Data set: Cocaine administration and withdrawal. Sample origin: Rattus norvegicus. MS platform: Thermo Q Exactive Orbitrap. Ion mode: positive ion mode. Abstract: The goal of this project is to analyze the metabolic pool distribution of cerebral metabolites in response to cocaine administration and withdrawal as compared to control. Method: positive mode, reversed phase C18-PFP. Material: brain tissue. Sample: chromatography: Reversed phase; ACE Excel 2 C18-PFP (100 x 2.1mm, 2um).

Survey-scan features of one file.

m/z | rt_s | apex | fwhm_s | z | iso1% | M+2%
608.1 | 188 | 3.4e4 | 5 | - | - | -
631.8 | 188 | 3.0e4 | 3 | - | - | -
848.3 | 188 | 2.9e4 | 4 | - | - | -
849.3 | 188 | 2.9e4 | 5 | - | - | -
741.3 | 188 | 2.8e4 | 3 | - | - | -
940.7 | 188 | 2.7e4 | 6 | - | - | -
856.5 | 188 | 2.6e4 | 9 | - | - | -
606.0 | 189 | 1.3e5 | 3 | - | - | -
454.9 | 189 | 1.1e5 | 2 | - | - | -
156.1 | 189 | 9.0e4 | 2 | - | - | -
773.5 | 189 | 8.6e4 | 4 | - | - | -
921.0 | 189 | 7.4e4 | 3 | - | - | -
810.1 | 189 | 7.4e4 | 4 | - | - | -
779.9 | 189 | 6.8e4 | 2 | 1 | 49 | -
692.8 | 189 | 6.7e4 | 2 | - | - | -
806.1 | 189 | 6.1e4 | 4 | 1 | 41 | -
284.0 | 189 | 6.0e4 | 2 | - | - | -
348.1 | 189 | 5.7e4 | 2 | - | - | -
710.9 | 189 | 5.2e4 | 2 | 1 | 61 | -
703.1 | 189 | 4.7e4 | 3 | - | - | -
685.7 | 189 | 4.6e4 | 4 | - | - | -
792.3 | 189 | 4.6e4 | 4 | - | - | -
927.0 | 189 | 4.4e4 | 4 | - | - | -
797.6 | 189 | 4.2e4 | 2 | - | - | -
785.0 | 189 | 4.0e4 | 4 | - | - | -
708.2 | 189 | 4.0e4 | 4 | - | - | -
848.8 | 189 | 3.6e4 | 2 | - | - | -
906.3 | 189 | 3.6e4 | 3 | - | - | -
843.8 | 189 | 3.6e4 | 4 | - | - | -
891.0 | 189 | 3.5e4 | 6 | - | - | -
506.2 | 189 | 3.4e4 | 5 | - | - | -
868.7 | 189 | 3.3e4 | 3 | - | - | -
803.8 | 189 | 2.9e4 | 3 | - | - | -
302.0 | 189 | 2.8e4 | 3 | - | - | -
755.4 | 189 | 2.8e4 | 9 | - | - | -
967.2 | 189 | 2.8e4 | 4 | - | - | -
635.8 | 189 | 2.7e4 | 7 | - | - | -
790.8 | 189 | 2.7e4 | 7 | - | - | -
633.1 | 189 | 2.7e4 | 4 | - | - | -
579.8 | 189 | 2.6e4 | 3 | - | - | -
905.0 | 189 | 2.6e4 | 5 | - | - | -
718.3 | 189 | 2.6e4 | 4 | - | - | -
694.9 | 189 | 1.1e5 | 3 | - | - | -
138.2 | 189 | 8.8e4 | 2 | - | - | -
683.9 | 189 | 7.0e4 | 5 | - | - | -
502.3 | 189 | 5.2e4 | 2 | - | - | -
822.7 | 189 | 4.9e4 | 2 | - | - | -
764.5 | 189 | 4.5e4 | 4 | - | - | -
661.7 | 189 | 4.4e4 | 2 | - | - | -
611.4 | 189 | 3.9e4 | 3 | - | - | -
768.6 | 189 | 3.8e4 | 5 | - | - | -
784.0 | 189 | 3.4e4 | 5 | - | - | -
715.2 | 189 | 3.4e4 | 4 | - | - | -
820.0 | 189 | 3.3e4 | 5 | - | - | -
713.1 | 189 | 3.0e4 | 5 | - | - | -
825.3 | 189 | 3.0e4 | 5 | - | - | -
960.3 | 189 | 6.8e4 | 2 | - | - | -
779.0 | 189 | 5.0e4 | 2 | - | - | -
748.1 | 189 | 4.6e4 | 2 | - | - | -
695.5 | 189 | 4.1e4 | 4 | - | - | -
749.1 | 189 | 3.9e4 | 5 | - | - | -
293.2 | 189 | 3.4e4 | 2 | - | - | -
346.2 | 189 | 3.3e4 | 2 | - | - | -
846.1 | 189 | 3.2e4 | 10 | - | - | -
564.3 | 189 | 3.1e4 | 3 | - | - | -
304.2 | 189 | 3.0e4 | 2 | - | - | -
836.1 | 189 | 2.9e4 | 7 | - | - | -
827.2 | 189 | 2.6e4 | 5 | - | - | -
679.3 | 189 | 2.6e4 | 4 | - | - | -
908.7 | 190 | 1.0e5 | 3 | - | - | -
540.2 | 190 | 5.5e4 | 2 | - | - | -
751.4 | 190 | 4.8e4 | 5 | - | - | -
188.1 | 190 | 4.3e4 | 5 | - | - | -
850.3 | 190 | 4.0e4 | 7 | - | - | -
717.1 | 190 | 3.8e4 | 6 | - | - | -
830.1 | 190 | 3.4e4 | 5 | - | - | -
813.9 | 190 | 3.4e4 | 2 | - | - | -
697.7 | 190 | 3.2e4 | 3 | - | - | -
664.8 | 190 | 3.0e4 | 9 | - | - | -
895.4 | 190 | 3.0e4 | 4 | 1 | 87 | -
862.3 | 190 | 2.9e4 | 3 | - | - | -
644.9 | 190 | 3.7e4 | 3 | - | - | -
736.5 | 191 | 5.4e4 | 3 | - | - | -
594.3 | 191 | 5.0e4 | 3 | 1 | 29 | -
705.6 | 191 | 4.3e4 | 2 | - | - | -
661.4 | 191 | 4.0e4 | 2 | - | - | -
561.9 | 191 | 3.0e4 | 2 | - | - | -
307.4 | 191 | 2.6e4 | 3 | - | - | -
769.3 | 191 | 6.2e4 | 2 | - | - | -
603.4 | 191 | 4.2e4 | 3 | - | - | -
602.5 | 191 | 3.7e4 | 3 | - | - | -
733.3 | 191 | 3.0e4 | 3 | - | - | -
584.7 | 191 | 3.0e4 | 5 | - | - | -
859.6 | 191 | 2.6e4 | 5 | - | - | -
688.4 | 191 | 2.6e4 | 3 | - | - | -
981.6 | 191 | 2.6e4 | 5 | - | - | -
839.4 | 192 | 9.9e4 | 3 | - | - | -
826.4 | 192 | 4.1e4 | 3 | - | - | -
959.1 | 192 | 3.5e4 | 3 | - | - | -
787.6 | 192 | 2.6e4 | 6 | - | - | -
719.7 | 192 | 7.3e4 | 5 | - | - | -
228.1 | 192 | 3.7e4 | 6 | - | - | -
359.3 | 192 | 3.5e4 | 3 | - | - | -
503.3 | 192 | 3.1e4 | 2 | - | - | -
730.3 | 192 | 2.7e4 | 12 | - | - | -
876.9 | 192 | 2.6e4 | 3 | - | - | -
721.3 | 192 | 6.3e4 | 6 | - | - | -
815.3 | 192 | 4.7e4 | 3 | - | - | -
915.0 | 192 | 3.4e4 | 6 | - | - | -
792.6 | 193 | 4.8e4 | 3 | - | - | -
587.9 | 193 | 4.8e4 | 3 | - | - | -
874.6 | 193 | 2.9e4 | 3 | - | - | -
785.4 | 193 | 1.2e5 | 2 | 1 | 37 | -
907.8 | 193 | 2.6e4 | 6 | - | - | -
706.2 | 194 | 5.6e4 | 3 | - | - | -
232.1 | 194 | 4.2e4 | 3 | - | - | -
809.1 | 194 | 4.0e4 | 3 | 1 | 82 | -
361.2 | 194 | 3.9e4 | 2 | - | - | -
362.2 | 194 | 3.6e4 | 3 | - | - | -
279.1 | 194 | 3.2e4 | 5 | - | - | -
765.0 | 194 | 2.7e4 | 5 | - | - | -
611.9 | 194 | 2.7e4 | 4 | - | - | -
847.7 | 194 | 2.6e4 | 15 | - | - | -
705.8 | 194 | 1.1e5 | 2 | 1 | 24 | -
940.8 | 194 | 5.7e4 | 2 | - | - | -
604.5 | 194 | 3.8e4 | 4 | - | - | -
313.1 | 194 | 3.8e4 | 3 | - | - | -
250.2 | 194 | 3.3e4 | 2 | - | - | -
582.3 | 194 | 3.2e4 | 4 | - | - | -
143.2 | 194 | 3.2e4 | 59 | - | - | -
672.4 | 194 | 3.2e4 | 3 | - | - | -
788.5 | 194 | 3.2e4 | 3 | - | - | -
174.2 | 194 | 3.1e4 | 20 | - | - | -
704.4 | 194 | 2.9e4 | 4 | - | - | -
905.9 | 194 | 2.6e4 | 3 | - | - | -
495.2 | 194 | 6.5e4 | 2 | - | - | -
729.5 | 194 | 5.3e4 | 3 | - | - | -
678.4 | 194 | 5.2e4 | 4 | - | - | -
911.9 | 194 | 5.1e4 | 4 | - | - | -
176.1 | 194 | 4.1e4 | 7 | - | - | -
900.2 | 194 | 2.9e4 | 3 | - | - | -
923.0 | 194 | 2.8e4 | 4 | 1 | 67 | -
145.2 | 195 | 1.2e5 | 45 | - | - | -
892.7 | 195 | 1.0e5 | 2 | 1 | 23 | -
718.4 | 195 | 7.0e4 | 3 | - | - | -
496.3 | 195 | 4.8e4 | 2 | 1 | 42 | -
993.9 | 195 | 3.3e4 | 3 | - | - | -
788.9 | 195 | 2.8e4 | 5 | - | - | -
727.8 | 195 | 2.6e4 | 9 | - | - | -
906.6 | 195 | 2.6e4 | 2 | - | - | -
746.0 | 195 | 4.8e4 | 4 | - | - | -
904.1 | 195 | 3.2e4 | 8 | 1 | 39 | -
751.1 | 195 | 3.2e4 | 5 | - | - | -
315.2 | 196 | 8.3e4 | 2 | - | - | -
860.5 | 196 | 7.4e4 | 3 | 1 | 39 | -
316.2 | 196 | 4.5e4 | 2 | 1 | 29 | 28
723.5 | 196 | 3.9e4 | 3 | - | - | -
607.2 | 196 | 3.2e4 | 3 | - | - | -
688.5 | 196 | 3.2e4 | 3 | - | - | -
864.1 | 196 | 2.9e4 | 2 | - | - | -
328.2 | 196 | 3.8e4 | 2 | - | - | -
550.3 | 196 | 2.8e4 | 3 | - | - | -
912.8 | 196 | 2.8e4 | 4 | - | - | -
94.3 | 196 | 2.6e4 | 11 | - | - | -
753.2 | 197 | 1.2e5 | 3 | 1 | 39 | -
638.5 | 197 | 7.6e4 | 3 | - | - | -
902.6 | 197 | 7.0e4 | 3 | - | - | -
733.4 | 197 | 3.9e4 | 4 | - | - | -
889.3 | 197 | 3.6e4 | 3 | - | - | -
888.4 | 197 | 3.5e4 | 3 | - | - | -
666.6 | 197 | 3.3e4 | 7 | - | - | -
948.6 | 197 | 2.6e4 | 2 | - | - | -
295.2 | 197 | 2.6e4 | 4 | - | - | -
194.1 | 197 | 8.1e4 | 3 | - | - | -
731.0 | 197 | 7.8e4 | 2 | 1 | 29 | -
119.1 | 197 | 5.6e4 | 50 | - | - | -
888.6 | 197 | 4.8e4 | 4 | - | - | -
177.0 | 197 | 4.8e4 | 11 | - | - | -
759.6 | 197 | 4.0e4 | 5 | - | - | -
866.1 | 197 | 3.9e4 | 3 | - | - | -
767.4 | 197 | 2.7e4 | 3 | - | - | -
901.0 | 197 | 1.1e5 | 2 | - | - | -
732.8 | 197 | 9.5e4 | 2 | - | - | -
866.7 | 197 | 3.5e4 | 4 | - | - | -
207.0 | 197 | 3.5e4 | 8 | - | - | -
621.6 | 198 | 9.5e4 | 2 | 1 | 44 | -
743.9 | 198 | 9.1e4 | 3 | 1 | 31 | -
248.0 | 198 | 8.1e4 | 2 | - | - | -
187.0 | 198 | 7.0e4 | 44 | - | - | -
569.5 | 198 | 3.1e4 | 2 | - | - | -
253.2 | 198 | 2.8e4 | 3 | - | - | -
744.3 | 198 | 5.0e4 | 5 | - | - | -
811.3 | 198 | 4.7e4 | 2 | - | - | -
797.6 | 198 | 4.4e4 | 4 | - | - | -
208.1 | 198 | 3.1e4 | 14 | - | - | -
128.2 | 198 | 2.8e4 | 21 | - | - | -
643.3 | 198 | 2.8e4 | 2 | - | - | -
247.2 | 198 | 2.7e4 | 3 | - | - | -
463.4 | 199 | 4.9e4 | 2 | 1 | 33 | -
462.3 | 199 | 6.2e4 | 2 | - | - | -
762.1 | 199 | 4.4e4 | 5 | - | - | -
104.2 | 199 | 4.1e4 | 46 | - | - | -
540.5 | 199 | 2.9e4 | 3 | - | - | -
808.0 | 200 | 3.3e4 | 5 | - | - | -
770.2 | 200 | 2.8e4 | 5 | - | - | -
782.9 | 200 | 1.0e5 | 2 | - | - | -
768.9 | 200 | 6.5e4 | 3 | 1 | 57 | -
794.0 | 200 | 5.1e4 | 6 | - | - | -
810.8 | 200 | 4.1e4 | 5 | - | - | -
648.5 | 200 | 3.9e4 | 2 | 1 | 61 | -
782.3 | 200 | 8.3e4 | 2 | - | - | -
814.5 | 200 | 4.0e4 | 5 | - | - | -
799.8 | 200 | 3.7e4 | 5 | - | - | -
913.7 | 200 | 2.7e4 | 6 | - | - | -
809.8 | 200 | 2.6e4 | 4 | - | - | -
173.0 | 201 | 7.1e4 | 22 | - | - | -
301.0 | 201 | 6.0e4 | 2 | - | - | -
682.3 | 201 | 4.1e4 | 3 | 1 | 55 | -
831.4 | 201 | 2.6e4 | 3 | - | - | -
671.7 | 201 | 2.6e4 | 7 | - | - | -
197.0 | 201 | 1.0e5 | 5 | - | - | -
924.5 | 201 | 7.2e4 | 2 | - | - | -
231.2 | 201 | 6.4e4 | 3 | - | - | -
707.3 | 201 | 4.2e4 | 3 | 1 | 47 | -
350.1 | 201 | 4.0e4 | 3 | - | - | -
668.3 | 201 | 2.6e4 | 4 | - | - | -
788.7 | 202 | 1.0e5 | 2 | 1 | 31 | -
702.6 | 202 | 7.7e4 | 3 | 1 | 61 | -
803.8 | 202 | 6.2e4 | 7 | - | - | -
834.9 | 202 | 3.8e4 | 4 | - | - | -
206.2 | 202 | 3.7e4 | 6 | - | - | -
280.1 | 202 | 3.5e4 | 3 | - | - | -
594.3 | 202 | 3.5e4 | 2 | - | - | -
303.1 | 202 | 2.8e4 | 3 | - | - | -
343.1 | 202 | 2.8e4 | 2 | - | - | -
848.8 | 202 | 2.6e4 | 5 | - | - | -
896.3 | 202 | 1.1e5 | 2 | - | - | -
214.0 | 202 | 1.0e5 | 4 | - | - | -
645.2 | 202 | 8.1e4 | 3 | - | - | -
839.6 | 202 | 7.9e4 | 1 | - | - | -
802.4 | 202 | 7.4e4 | 2 | - | - | -
859.4 | 202 | 4.5e4 | 2 | 1 | 85 | -
878.2 | 202 | 3.7e4 | 3 | - | - | -
804.2 | 202 | 3.7e4 | 6 | - | - | -
123.1 | 202 | 2.9e4 | 48 | - | - | -
948.4 | 203 | 5.1e4 | 2 | 1 | 66 | 19
896.9 | 203 | 4.8e4 | 3 | - | - | -
175.0 | 203 | 3.9e4 | 20 | - | - | -
265.2 | 203 | 3.7e4 | 2 | - | - | -
973.2 | 203 | 3.5e4 | 2 | - | - | -
378.1 | 203 | 3.3e4 | 2 | - | - | -
656.3 | 203 | 3.0e4 | 5 | - | - | -
837.5 | 203 | 1.2e5 | 3 | 1 | 52 | -
756.8 | 203 | 8.9e4 | 3 | - | - | -
874.4 | 203 | 3.5e4 | 3 | 1 | 59 | -
790.4 | 203 | 2.7e4 | 4 | - | - | -
837.2 | 203 | 8.2e4 | 3 | - | - | -
613.5 | 203 | 8.2e4 | 1 | - | - | -
791.2 | 203 | 6.0e4 | 3 | 1 | 49 | -
889.7 | 203 | 3.2e4 | 4 | - | - | -
591.4 | 203 | 3.0e4 | 2 | - | - | -
376.2 | 203 | 2.6e4 | 5 | - | - | -
292.2 | 204 | 5.3e4 | 2 | - | - | -
847.6 | 204 | 3.5e4 | 3 | - | - | -
740.0 | 204 | 3.1e4 | 3 | - | - | -
598.3 | 204 | 2.7e4 | 3 | 1 | 49 | -
884.6 | 204 | 2.6e4 | 4 | - | - | -
184.2 | 205 | 1.1e5 | 2 | - | - | -
828.7 | 205 | 2.9e4 | 4 | - | - | -
788.5 | 205 | 2.6e4 | 3 | - | - | -
881.7 | 205 | 6.8e4 | 2 | - | - | -
244.2 | 205 | 4.9e4 | 2 | - | - | -
940.0 | 205 | 3.0e4 | 4 | - | - | -
372.2 | 206 | 5.1e4 | 2 | - | - | -
923.1 | 206 | 2.8e4 | 3 | - | - | -
918.5 | 206 | 5.9e4 | 3 | - | - | -
931.0 | 206 | 5.3e4 | 2 | 1 | 47 | -
377.2 | 206 | 4.6e4 | 2 | - | - | -
870.3 | 206 | 4.0e4 | 4 | - | - | -
953.4 | 206 | 2.7e4 | 8 | - | - | -
469.3 | 207 | 7.6e4 | 2 | - | - | -
697.9 | 207 | 6.4e4 | 2 | - | - | -
263.3 | 207 | 3.7e4 | 3 | - | - | -
725.9 | 207 | 3.3e4 | 6 | - | - | -
985.9 | 207 | 3.2e4 | 3 | - | - | -
729.6 | 207 | 2.7e4 | 3 | - | - | -
911.6 | 207 | 2.6e4 | 2 | 1 | 52 | -
725.4 | 207 | 3.6e4 | 6 | - | - | -
756.4 | 207 | 2.8e4 | 3 | - | - | -
195.1 | 208 | 9.7e4 | 11 | - | - | -
870.7 | 208 | 9.5e4 | 3 | - | - | -
208.1 | 208 | 4.8e4 | 2 | - | - | -
919.4 | 208 | 3.5e4 | 4 | - | - | -
206.6 | 208 | 3.4e4 | 4 | - | - | -
131.2 | 208 | 3.0e4 | 20 | - | - | -
726.7 | 208 | 4.9e4 | 3 | - | - | -
326.7 | 208 | 4.4e4 | 2 | - | - | -
732.1 | 208 | 4.2e4 | 2 | - | - | -
318.1 | 208 | 3.7e4 | 2 | - | - | -
704.5 | 208 | 3.6e4 | 3 | 1 | 36 | -
951.7 | 208 | 2.9e4 | 5 | - | - | -
225.1 | 208 | 2.7e4 | 3 | - | - | -
849.4 | 209 | 5.7e4 | 3 | - | - | -
925.5 | 209 | 5.5e4 | 2 | 1 | 47 | -
329.9 | 209 | 4.2e4 | 2 | - | - | -
741.3 | 209 | 3.1e4 | 3 | - | - | -
884.3 | 209 | 1.2e5 | 3 | 1 | 31 | -
882.3 | 209 | 6.6e4 | 4 | - | - | -
314.2 | 209 | 3.6e4 | 5 | - | - | -
258.1 | 209 | 3.6e4 | 4 | - | - | -
785.4 | 209 | 3.5e4 | 2 | 1 | 63 | -
658.5 | 209 | 3.5e4 | 1 | - | - | -
704.1 | 209 | 3.3e4 | 2 | - | - | -
941.7 | 209 | 3.1e4 | 3 | - | - | -
396.3 | 209 | 3.1e4 | 3 | 1 | 43 | -
669.3 | 209 | 2.8e4 | 4 | - | - | -
924.3 | 209 | 2.7e4 | 5 | - | - | -
468.9 | 209 | 2.7e4 | 4 | - | - | -
602.9 | 209 | 1.1e5 | 2 | - | - | -
598.9 | 209 | 8.8e4 | 2 | 1 | 49 | -
604.9 | 209 | 8.2e4 | 3 | - | - | -
606.9 | 209 | 6.0e4 | 3 | - | - | -
632.5 | 209 | 6.0e4 | 3 | - | - | -
313.1 | 209 | 5.6e4 | 2 | - | - | -
352.2 | 209 | 5.6e4 | 3 | - | - | -
885.1 | 209 | 5.5e4 | 3 | - | - | -
960.2 | 209 | 5.3e4 | 4 | - | - | -
746.6 | 209 | 4.5e4 | 3 | 1 | 64 | -
917.8 | 209 | 4.1e4 | 2 | - | - | -
759.5 | 209 | 4.1e4 | 3 | - | - | -
609.0 | 209 | 3.8e4 | 3 | - | - | -
928.9 | 209 | 3.8e4 | 3 | - | - | -
437.8 | 209 | 3.7e4 | 3 | - | - | -
746.0 | 209 | 3.6e4 | 3 | - | - | -
907.6 | 209 | 3.3e4 | 4 | - | - | -
806.7 | 209 | 3.1e4 | 3 | - | - | -
426.2 | 209 | 3.1e4 | 3 | - | - | -
935.6 | 209 | 2.8e4 | 2 | - | - | -
733.3 | 209 | 2.8e4 | 5 | - | - | -
564.2 | 209 | 2.6e4 | 4 | - | - | -
603.9 | 210 | 9.2e4 | 2 | - | - | -
605.8 | 210 | 8.3e4 | 2 | - | - | -
446.9 | 210 | 8.2e4 | 4 | - | - | -
449.9 | 210 | 7.2e4 | 3 | - | - | -
883.4 | 210 | 6.6e4 | 3 | - | - | -
919.0 | 210 | 6.2e4 | 4 | 1 | 86 | -
766.3 | 210 | 5.8e4 | 2 | - | - | -
580.0 | 210 | 5.4e4 | 2 | 1 | 44 | -
330.9 | 210 | 5.4e4 | 3 | - | - | -
424.2 | 210 | 5.1e4 | 3 | - | - | -
270.1 | 210 | 5.1e4 | 3 | - | - | -
682.4 | 210 | 5.0e4 | 3 | - | - | -
415.2 | 210 | 5.0e4 | 2 | 1 | 39 | -
436.7 | 210 | 4.9e4 | 3 | - | - | -
776.4 | 210 | 4.7e4 | 3 | - | - | -
797.0 | 210 | 4.6e4 | 2 | - | - | -
958.3 | 210 | 4.1e4 | 4 | - | - | -
775.6 | 210 | 4.1e4 | 3 | - | - | -
607.7 | 210 | 4.1e4 | 3 | - | - | -
311.2 | 210 | 4.1e4 | 3 | - | - | -
316.0 | 210 | 3.8e4 | 4 | - | - | -
332.0 | 210 | 3.6e4 | 3 | - | - | -
358.4 | 210 | 3.6e4 | 3 | - | - | -
828.0 | 210 | 3.5e4 | 2 | - | - | -
427.2 | 210 | 3.2e4 | 3 | - | - | -
241.2 | 210 | 2.9e4 | 3 | - | - | -
684.8 | 210 | 2.9e4 | 3 | - | - | -
738.9 | 210 | 2.8e4 | 3 | - | - | -
803.2 | 210 | 2.8e4 | 5 | 1 | 53 | -
807.6 | 210 | 2.8e4 | 2 | - | - | -
812.6 | 210 | 2.8e4 | 2 | - | - | -
137.2 | 210 | 2.8e4 | 9 | - | - | -
865.8 | 210 | 2.7e4 | 3 | - | - | -
299.1 | 210 | 2.7e4 | 8 | - | - | -
353.2 | 210 | 2.6e4 | 2 | - | - | -
359.6 | 210 | 1.2e5 | 3 | - | - | -
136.2 | 210 | 1.1e5 | 3 | - | - | -
255.2 | 210 | 1.1e5 | 2 | - | - | -
250.1 | 210 | 9.4e4 | 2 | - | - | -
315.0 | 210 | 9.3e4 | 3 | - | - | -
298.0 | 210 | 7.5e4 | 3 | - | - | -
691.2 | 210 | 7.4e4 | 2 | 1 | 20 | -
423.2 | 210 | 5.7e4 | 3 | - | - | -
579.1 | 210 | 5.6e4 | 2 | - | - | -
796.1 | 210 | 5.2e4 | 2 | - | - | -
602.0 | 210 | 4.9e4 | 2 | - | - | -
425.2 | 210 | 4.7e4 | 3 | - | - | -
818.0 | 210 | 4.1e4 | 2 | - | - | -
809.3 | 210 | 3.8e4 | 3 | - | - | -
434.8 | 210 | 3.6e4 | 2 | - | - | -
249.2 | 210 | 3.4e4 | 6 | - | - | -
240.1 | 210 | 3.2e4 | 4 | - | - | -
251.1 | 210 | 3.0e4 | 3 | - | - | -
610.8 | 210 | 2.8e4 | 4 | - | - | -
655.1 | 210 | 2.6e4 | 2 | - | - | -
179.4 | 211 | 1.2e5 | 2 | - | - | -
448.9 | 211 | 1.1e5 | 3 | - | - | -
202.2 | 211 | 1.0e5 | 3 | - | - | -
445.9 | 211 | 8.6e4 | 3 | - | - | -
447.9 | 211 | 8.4e4 | 3 | - | - | -
